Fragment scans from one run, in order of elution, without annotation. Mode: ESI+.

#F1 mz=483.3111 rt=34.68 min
90.977 5
101.071 7
159.010 35
315.158 5
396.266 4
397.276 21
398.278 4
441.299 46
442.302 13
443.306 4
480.449 7
481.387 100
483.310 7

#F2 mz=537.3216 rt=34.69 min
101.071 5
200.947 1
229.200 2
325.109 1
327.107 1
369.135 10
370.138 2
371.134 5
493.298 4
494.301 2
495.293 5
496.297 2
535.473 1
537.323 100

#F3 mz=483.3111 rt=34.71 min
101.071 5
109.027 9
159.009 49
212.240 5
397.275 24
398.276 8
415.280 4
423.326 4
441.298 47
442.302 9
444.324 5
447.288 5
481.388 100
483.313 22

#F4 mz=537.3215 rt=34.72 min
101.071 2
200.946 2
229.199 2
238.254 1
325.111 1
327.105 1
369.135 9
370.138 2
371.133 5
493.297 2
494.302 1
495.295 3
535.474 2
537.323 100

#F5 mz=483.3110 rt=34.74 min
101.072 7
159.009 49
161.005 6
315.158 10
397.276 19
399.275 6
415.281 7
441.298 41
442.302 18
444.326 20
445.326 7
480.446 7
481.388 100
483.315 7

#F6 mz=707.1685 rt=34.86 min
223.064 4
225.063 2
299.062 2
300.063 3
301.061 3
342.021 2
355.071 7
356.072 7
357.069 12
358.070 5
359.029 4
361.027 4
431.089 2
707.171 100

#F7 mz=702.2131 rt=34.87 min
223.064 28
267.000 11
281.052 12
285.011 17
299.062 26
341.019 15
355.071 100
356.071 33
357.068 18
359.029 35
360.031 12
361.027 7
371.102 13
429.089 20

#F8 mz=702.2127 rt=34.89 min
223.064 29
267.000 12
281.052 16
285.011 15
299.063 24
341.019 21
355.071 100
356.072 34
357.070 20
359.029 37
360.030 14
371.102 14
429.090 20
430.090 8

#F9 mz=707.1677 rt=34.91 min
73.047 2
223.064 3
299.063 2
300.063 1
341.019 2
355.071 5
356.072 6
357.070 7
358.070 3
359.029 3
360.030 1
361.028 3
431.089 2
707.171 100

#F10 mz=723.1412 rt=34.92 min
115.112 28
173.155 16
285.039 45
341.018 28
355.071 28
360.030 16
375.230 16
397.276 35
398.280 24
467.102 100
541.121 80
587.367 20
721.488 43
723.144 60

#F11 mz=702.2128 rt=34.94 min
73.047 9
223.064 28
267.000 11
281.052 16
285.011 17
299.063 26
341.019 20
355.071 100
356.072 33
357.069 21
359.029 39
360.031 13
371.102 13
429.090 19

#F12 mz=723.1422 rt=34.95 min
81.032 26
173.154 20
226.952 21
285.039 62
355.068 19
359.053 25
397.275 60
398.282 21
437.216 21
467.103 100
533.382 18
541.121 60
721.492 50
723.147 67

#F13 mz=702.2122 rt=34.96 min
73.047 9
223.065 29
267.000 11
281.052 15
285.010 16
299.063 27
341.018 16
355.071 100
356.072 34
357.069 21
359.029 38
360.030 12
371.102 14
429.090 22

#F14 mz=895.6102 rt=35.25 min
86.098 4
87.044 5
117.090 6
226.952 10
227.201 21
227.956 4
228.206 6
234.191 4
242.925 6
258.109 5
284.223 6
354.029 4
505.354 3
895.614 100

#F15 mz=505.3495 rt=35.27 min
88.076 2
233.103 2
263.206 1
282.222 5
283.229 1
335.220 10
336.223 3
363.251 5
369.119 1
394.348 10
395.351 3
406.348 1
441.300 5
505.351 100

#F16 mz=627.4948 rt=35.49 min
135.003 61
150.978 50
216.922 52
226.953 59
308.298 58
309.279 86
325.322 52
377.212 54
391.102 54
443.310 54
461.167 50
557.405 54
563.467 62
625.305 100

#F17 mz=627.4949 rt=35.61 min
90.976 2
101.072 3
135.003 1
226.952 2
287.162 1
305.177 1
355.074 2
443.313 2
593.092 1
624.555 1
625.308 2
625.424 1
625.472 2
627.498 100

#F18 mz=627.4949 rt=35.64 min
71.085 3
89.060 2
101.071 2
111.117 2
135.000 2
226.953 2
273.147 2
283.266 1
329.249 1
443.310 2
625.437 2
625.468 2
625.511 1
627.498 100

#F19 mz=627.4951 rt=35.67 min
85.102 2
90.976 2
101.070 2
133.086 2
150.975 2
226.951 2
259.127 2
283.263 3
320.229 2
357.150 3
465.215 2
583.488 1
585.445 2
627.498 100

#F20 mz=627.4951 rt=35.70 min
73.028 1
89.060 1
101.072 1
135.004 1
158.964 1
223.066 1
226.951 2
259.128 1
291.125 2
333.190 2
491.300 1
585.454 1
586.450 1
627.497 100

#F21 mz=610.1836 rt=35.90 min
73.047 18
221.085 20
239.096 33
240.097 8
267.000 11
281.052 11
285.010 33
286.012 9
299.063 33
355.071 100
356.072 33
357.070 18
400.985 8
418.996 11

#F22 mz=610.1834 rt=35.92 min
73.047 13
221.085 24
239.096 32
267.000 11
281.052 14
285.010 31
286.011 10
299.062 34
300.064 7
355.071 100
356.072 35
357.069 22
415.037 11
418.997 11

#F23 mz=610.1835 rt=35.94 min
73.047 16
221.085 25
239.096 28
267.000 13
281.051 11
285.010 32
286.011 9
299.063 30
300.064 8
355.071 100
356.072 35
357.069 21
400.986 7
418.996 12

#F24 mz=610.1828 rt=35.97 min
73.047 17
221.085 21
239.096 28
267.000 15
281.052 13
285.010 35
286.011 9
299.063 30
300.063 9
355.071 100
356.071 36
357.069 21
400.986 7
418.996 9

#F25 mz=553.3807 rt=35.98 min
59.049 12
81.031 10
115.111 10
217.116 11
226.954 7
313.182 9
355.072 9
387.249 12
389.216 15
419.351 14
550.630 100
551.465 19
551.633 75
553.384 19

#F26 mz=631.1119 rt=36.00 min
90.976 24
158.965 24
226.952 100
293.172 20
363.253 16
430.308 14
463.304 33
533.381 11
563.468 25
564.470 10
627.491 16
628.501 61
629.507 17
631.116 51

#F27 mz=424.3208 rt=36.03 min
223.099 9
224.107 21
240.102 5
294.186 54
295.192 33
296.200 14
312.196 100
313.200 19
314.211 14
336.233 5
338.248 5
396.327 21
397.331 6
424.322 17

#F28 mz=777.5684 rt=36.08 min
89.060 1
385.351 1
394.348 3
777.572 100

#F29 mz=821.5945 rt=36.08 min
89.060 1
394.348 6
395.350 1
410.343 1
689.519 1
821.598 100

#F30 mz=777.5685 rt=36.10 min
89.060 1
394.348 2
777.572 100

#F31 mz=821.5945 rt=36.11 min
89.060 1
133.087 1
394.348 3
395.352 1
689.520 1
821.599 100

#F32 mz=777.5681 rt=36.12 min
89.060 1
394.347 1
777.572 100

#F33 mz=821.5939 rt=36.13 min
89.060 1
133.086 1
394.348 1
689.517 1
821.598 100

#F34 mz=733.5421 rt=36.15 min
733.545 100
733.859 1

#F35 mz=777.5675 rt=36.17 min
89.060 1
133.086 1
777.572 100

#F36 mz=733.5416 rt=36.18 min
733.545 100
733.858 1

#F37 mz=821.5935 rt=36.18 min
89.060 1
689.518 1
821.598 100

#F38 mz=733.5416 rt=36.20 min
733.545 100
733.859 1

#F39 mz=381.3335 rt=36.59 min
85.102 1
90.977 2
101.073 1
106.950 1
107.966 1
116.054 1
135.001 1
176.039 1
199.965 2
226.254 1
233.101 2
279.092 1
315.188 1
381.334 100

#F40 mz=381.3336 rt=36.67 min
90.977 3
106.952 1
107.968 1
177.112 1
196.123 1
198.997 1
199.966 8
231.095 1
236.099 1
244.933 1
245.047 1
274.929 1
349.216 1
381.335 100

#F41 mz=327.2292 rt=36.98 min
90.978 49
120.986 6
184.206 8
186.220 26
187.227 19
190.032 23
191.106 8
193.007 6
203.858 6
213.011 20
240.879 6
259.170 34
261.042 7
327.232 100

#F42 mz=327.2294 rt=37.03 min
90.977 94
107.967 9
120.988 18
186.222 35
190.031 11
190.045 10
190.907 7
191.032 28
191.110 7
213.012 18
259.169 7
261.094 6
325.322 6
327.230 100

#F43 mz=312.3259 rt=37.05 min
72.045 1
90.977 2
107.968 1
144.045 15
145.048 1
285.104 3
312.327 100

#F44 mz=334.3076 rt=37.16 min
85.997 16
90.977 100
116.053 9
128.951 17
129.002 11
129.988 14
132.988 39
150.976 10
158.963 11
198.995 36
211.120 14
240.267 18
248.152 9
291.228 9

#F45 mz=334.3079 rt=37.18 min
62.982 16
64.978 13
90.977 100
93.061 9
129.987 10
132.987 25
135.004 13
158.060 10
158.965 44
184.888 12
198.996 27
240.269 21
332.336 15
334.309 16

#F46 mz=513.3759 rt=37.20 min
90.976 4
344.182 16
345.190 82
346.194 18
347.185 9
392.332 5
406.350 4
420.363 4
511.399 26
513.378 100

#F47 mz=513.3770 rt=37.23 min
90.977 4
106.952 4
344.182 14
345.190 83
346.193 16
347.185 9
406.348 5
420.364 6
434.381 4
511.398 43
513.378 100

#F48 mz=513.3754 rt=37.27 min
101.072 4
344.181 17
345.190 79
346.194 19
347.186 7
392.330 4
406.344 4
420.361 6
421.364 4
469.331 8
470.332 4
511.399 41
513.378 100

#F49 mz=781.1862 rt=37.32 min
226.952 10
299.063 6
300.063 5
355.072 12
356.070 13
357.068 16
358.068 8
359.028 6
361.027 4
373.100 6
431.087 5
513.376 6
778.571 8
781.189 100

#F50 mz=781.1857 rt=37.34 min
223.065 4
226.953 3
299.063 4
300.063 4
343.017 3
355.071 9
356.071 8
357.068 13
358.071 5
359.029 3
360.030 4
361.029 4
431.089 3
781.189 100

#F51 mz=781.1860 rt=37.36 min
223.065 3
299.062 3
301.061 3
355.071 10
356.072 8
357.069 11
358.068 6
359.028 3
360.029 3
361.026 2
371.102 3
372.104 3
430.091 3
781.189 100

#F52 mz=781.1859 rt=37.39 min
223.064 3
281.052 3
299.062 3
301.061 2
355.071 7
356.072 7
357.069 11
358.068 4
359.028 3
360.029 3
361.026 2
373.099 2
431.089 2
781.189 100

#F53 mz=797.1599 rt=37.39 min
101.071 8
226.952 14
242.926 5
285.038 23
359.058 79
360.060 9
433.076 8
467.103 71
468.104 16
541.121 100
542.122 26
797.165 19

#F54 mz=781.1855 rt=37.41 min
223.065 4
281.051 2
299.062 2
341.018 2
355.071 9
356.071 8
357.068 11
358.069 4
359.030 2
360.029 3
361.027 2
373.101 2
431.088 2
781.189 100

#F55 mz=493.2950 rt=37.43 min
71.086 12
226.951 8
229.199 59
230.203 11
231.117 28
233.115 11
263.090 8
297.077 22
299.076 17
325.107 8
449.361 100
450.364 52
451.365 11
493.297 71

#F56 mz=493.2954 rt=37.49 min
71.086 6
226.954 6
229.199 65
230.204 10
231.117 21
233.116 9
263.089 17
297.076 28
299.076 9
325.109 9
449.362 100
450.365 45
451.371 10
493.297 88

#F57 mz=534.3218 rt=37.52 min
229.199 9
231.118 5
297.078 9
299.075 4
493.297 100
494.300 32
495.295 54
496.298 15

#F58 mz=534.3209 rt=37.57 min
229.199 8
231.118 7
297.077 9
299.075 5
493.297 100
494.300 32
495.295 55
496.299 16

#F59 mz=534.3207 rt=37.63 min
229.199 8
231.117 5
297.077 9
299.075 5
467.318 5
493.297 100
494.300 31
495.295 54
496.298 15

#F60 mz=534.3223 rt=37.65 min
229.199 7
231.117 6
297.077 9
299.075 5
467.317 7
493.297 100
494.300 31
495.295 52
496.298 15

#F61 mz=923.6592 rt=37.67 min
493.297 100
494.300 31
495.295 56
496.298 15
497.296 5

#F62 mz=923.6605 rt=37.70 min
493.297 100
494.300 32
495.295 56
496.298 17
497.296 5

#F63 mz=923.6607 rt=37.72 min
493.297 100
494.300 32
495.295 53
496.298 16
497.295 5

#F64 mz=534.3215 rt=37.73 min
229.199 9
231.117 7
297.077 8
467.317 5
493.297 100
494.300 31
495.295 54
496.298 15

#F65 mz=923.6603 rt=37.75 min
493.297 100
494.300 30
495.295 54
496.298 14
497.293 4

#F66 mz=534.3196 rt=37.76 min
229.199 7
231.117 6
297.077 9
299.075 5
493.297 100
494.300 30
495.295 53
496.298 15

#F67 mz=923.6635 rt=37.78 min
493.297 100
494.300 31
495.295 53
496.298 15
497.294 5

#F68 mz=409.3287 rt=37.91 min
83.048 6
90.976 29
135.004 32
136.005 7
148.113 7
174.906 7
203.069 8
205.046 6
251.165 7
284.295 73
285.298 25
366.375 100
367.380 26
409.331 27

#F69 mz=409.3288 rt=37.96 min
90.977 23
135.003 22
204.060 9
284.294 53
285.299 23
301.142 7
336.268 8
343.132 8
344.229 6
366.375 100
367.377 22
368.381 6
407.229 6
409.331 12

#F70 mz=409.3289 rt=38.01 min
85.101 7
90.977 11
101.070 11
135.004 18
158.967 7
205.044 8
284.295 98
285.300 31
322.252 8
336.269 7
343.147 7
366.374 100
367.376 25
409.329 11

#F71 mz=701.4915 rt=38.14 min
90.977 15
226.952 100
294.940 6
362.926 10
411.349 25
412.356 7
433.330 27
434.330 9
439.379 9
461.361 19
633.508 90
634.512 37
635.513 14
701.483 6

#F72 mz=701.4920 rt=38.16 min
90.977 7
226.952 60
294.939 14
411.349 16
412.350 8
433.328 29
434.335 8
439.380 16
440.383 5
461.366 12
462.362 5
633.507 100
634.511 43
635.513 13

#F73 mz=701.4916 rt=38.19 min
89.059 6
90.976 6
226.952 63
294.942 5
411.348 28
433.329 27
434.334 7
439.381 12
461.362 11
462.364 6
631.523 4
633.507 100
634.511 59
635.514 8

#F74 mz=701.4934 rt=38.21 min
90.977 8
226.953 50
294.940 5
411.349 15
412.351 7
433.330 34
434.334 5
439.379 15
461.360 20
462.363 6
633.507 100
634.511 41
635.516 9
701.483 4

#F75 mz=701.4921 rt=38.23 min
90.977 8
226.952 41
294.940 4
411.348 12
412.352 5
433.330 20
434.333 7
439.379 8
440.382 5
461.362 10
633.508 100
634.511 36
635.514 7

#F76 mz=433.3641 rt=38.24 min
71.086 12
77.006 8
90.977 100
158.965 32
162.999 13
191.030 5
226.952 13
230.987 6
233.077 6
263.204 20
264.206 6
387.368 6
431.395 5
433.368 17

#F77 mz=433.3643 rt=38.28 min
77.006 14
85.101 4
90.976 100
158.964 29
160.971 7
162.998 10
213.011 4
217.161 4
226.951 20
230.986 4
263.204 13
264.205 4
387.367 5
433.366 27

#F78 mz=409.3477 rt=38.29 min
90.977 68
104.994 14
135.003 100
137.026 19
158.963 18
190.158 15
205.044 17
205.080 16
207.001 16
322.253 76
336.269 48
341.271 16
343.225 18
407.191 18

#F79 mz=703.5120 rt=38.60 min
89.061 7
90.977 11
226.952 55
411.348 22
433.330 21
434.333 7
439.376 14
440.381 6
461.359 11
499.375 5
633.507 100
634.511 43
635.514 13
703.512 23

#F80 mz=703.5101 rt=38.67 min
89.061 10
90.977 15
101.072 6
133.087 5
226.952 64
411.349 14
433.330 22
434.332 7
439.380 7
461.359 11
633.508 100
634.510 66
635.515 6
703.512 93

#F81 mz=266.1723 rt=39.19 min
69.047 11
81.017 8
85.998 14
90.977 100
97.063 9
127.089 8
128.953 16
129.988 9
137.065 8
155.972 8
198.996 26
222.224 8
226.093 10
266.173 33

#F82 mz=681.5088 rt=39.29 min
73.047 4
89.060 7
223.064 13
226.952 6
285.011 5
299.063 12
355.072 11
385.239 100
386.242 27
387.235 5
611.429 12
612.433 5
615.497 5
681.511 56

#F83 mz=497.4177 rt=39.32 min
90.977 69
158.965 21
190.160 6
212.237 10
218.191 11
226.254 6
226.952 21
360.324 17
380.426 16
458.341 11
494.569 15
495.401 6
495.573 8
497.418 100

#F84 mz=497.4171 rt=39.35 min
90.977 42
158.965 22
176.141 4
204.176 4
218.190 5
226.951 13
240.269 4
360.326 7
368.299 4
380.427 10
458.339 6
494.566 4
495.570 7
497.419 100

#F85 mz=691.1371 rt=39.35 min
88.076 9
223.065 16
224.064 7
225.065 8
283.049 5
299.063 14
300.063 8
301.066 6
313.180 17
355.070 8
357.069 9
360.327 7
553.391 8
691.140 100

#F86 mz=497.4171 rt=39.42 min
90.977 27
158.963 9
162.129 3
190.160 3
218.191 4
226.953 14
247.230 2
360.324 6
368.295 2
380.425 7
458.339 4
494.568 6
495.570 3
497.419 100

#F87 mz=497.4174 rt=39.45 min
90.977 20
158.964 9
162.128 3
187.035 2
190.160 1
212.237 2
218.193 2
226.952 11
360.326 2
380.428 4
458.341 4
494.566 4
495.569 4
497.419 100

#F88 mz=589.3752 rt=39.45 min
90.977 5
226.953 4
240.152 9
250.179 9
319.156 25
372.207 4
420.179 10
421.188 100
422.191 22
423.187 12
589.378 49

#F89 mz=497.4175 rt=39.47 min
90.977 17
158.965 8
212.239 2
218.191 3
226.952 10
242.156 2
360.323 2
368.295 2
380.425 4
381.433 3
458.341 3
494.567 3
495.574 2
497.419 100

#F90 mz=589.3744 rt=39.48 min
240.153 7
250.179 4
319.156 19
371.203 7
420.183 8
421.189 100
422.191 18
423.185 12
589.378 53

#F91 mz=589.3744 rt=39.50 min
89.060 4
226.952 4
240.152 8
250.180 4
319.155 27
371.207 9
420.179 18
421.188 100
422.191 28
423.185 17
424.185 4
587.434 4
589.376 96

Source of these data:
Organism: Pseudomonas putida
Instrument: maXis
Preparation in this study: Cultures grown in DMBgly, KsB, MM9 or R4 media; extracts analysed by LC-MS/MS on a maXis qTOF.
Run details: medium: DMBgly; strain: BW11M1
Project: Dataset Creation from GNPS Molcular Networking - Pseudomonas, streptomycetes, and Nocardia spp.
